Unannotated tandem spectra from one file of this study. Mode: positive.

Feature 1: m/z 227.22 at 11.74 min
84.052	164
96.113	41
112.919	40
114.871	73
127.047	680
139.089	999
140.096	39
141.185	186
143.125	274
149.976	44
155.068	434
157.075	73
162.043	56
165.951	129
167.999	53
168.939	239
169.922	140
194.140	39
195.147	92
207.984	232
209.052	164
210.012	237

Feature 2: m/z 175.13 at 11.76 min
60.037	281
105.145	222
114.895	61
116.153	232
130.043	383
131.160	32
133.986	96
138.872	155
156.083	820
157.053	999
158.055	527

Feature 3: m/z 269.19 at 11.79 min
129.161	205
136.126	199
150.041	239
151.053	179
151.934	184
180.996	260
185.929	999
187.061	428
193.027	346
194.079	542
195.121	330
208.082	406
208.968	629
210.028	559
211.027	430
225.159	224
230.009	404
231.919	900
236.187	256
237.084	244
250.099	252
251.201	315

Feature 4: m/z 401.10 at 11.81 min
196.930	287
251.211	320
271.055	299
287.950	386
289.054	279
299.025	292
318.015	399
318.919	284
327.016	579
333.143	358
340.051	307
341.103	803
342.053	436
343.015	809
343.959	363
356.200	269
357.202	287
364.988	999
369.273	270
381.887	512
383.051	848
384.031	916

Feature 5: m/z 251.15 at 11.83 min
114.940	180
134.090	88
135.035	51
136.109	61
163.175	49
176.178	43
176.996	36
178.999	80
182.094	57
190.108	39
191.105	227
191.992	400
193.038	999
204.132	37
207.128	100
212.901	47
214.087	142
215.031	39
218.200	50
219.229	102
232.164	76
233.038	221

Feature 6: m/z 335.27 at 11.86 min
166.011	78
181.005	86
193.050	77
202.039	285
206.992	171
207.952	110
219.040	71
229.966	132
247.082	121
252.904	116
261.000	135
262.070	107
275.028	236
276.044	121
277.068	999
289.112	79
291.180	76
303.139	187
308.062	133
315.949	169
317.079	357
318.010	104

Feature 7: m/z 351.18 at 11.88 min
170.032	197
196.922	198
201.950	336
203.996	181
237.169	146
260.828	167
263.131	136
267.853	159
273.905	145
274.961	235
276.096	208
277.073	230
281.949	243
289.984	157
291.140	358
292.134	339
293.130	999
306.190	135
313.922	136
319.149	518
331.961	739
333.158	608

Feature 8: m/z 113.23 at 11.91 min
79.101	80
83.086	69
84.100	767
85.116	472
95.099	999

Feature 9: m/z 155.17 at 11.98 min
74.101	75
96.922	40
111.998	570
123.074	55
135.994	999
137.013	85
137.976	125

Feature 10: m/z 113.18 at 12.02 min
69.042	33
83.005	59
84.101	468
85.097	426
95.020	999

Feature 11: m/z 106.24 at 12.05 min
60.071	749
61.061	999
88.010	224
89.092	158

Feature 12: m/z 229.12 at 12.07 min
112.857	299
123.080	46
124.958	155
127.058	94
128.061	156
139.060	131
140.053	181
141.141	40
142.118	44
144.121	61
154.940	75
157.089	41
168.923	999
169.974	485
171.027	49
184.088	52
185.078	42
191.980	131
196.185	41
197.118	80
210.117	83
211.134	110

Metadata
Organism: Mus musculus
Mass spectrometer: LTQ FT
Study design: Mouse embryo tissue sections at embryonic day 12.5 or 15.5 were analysed by nanoDESI mass spectrometry with data-dependent MS/MS. Different embryonic regions (spinal cord, motor pool, limb, abdomen, trunk) and solvents were sampled, covering phospholipids and small metabolites.
Preparation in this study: Tissue sections analysed by nanospray desorption electrospray ionization (nanoDESI) on LTQ FT with data-dependent acquisition; various spray solvents (methanol, acetonitrile, acetone, ethyl acetate) and m/z ranges.
This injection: method: nanoDESI, m/z 100-500; material: motor pool tissue section
Dataset: mouse embryo tissue section nanoDESI data dependent collection
Repository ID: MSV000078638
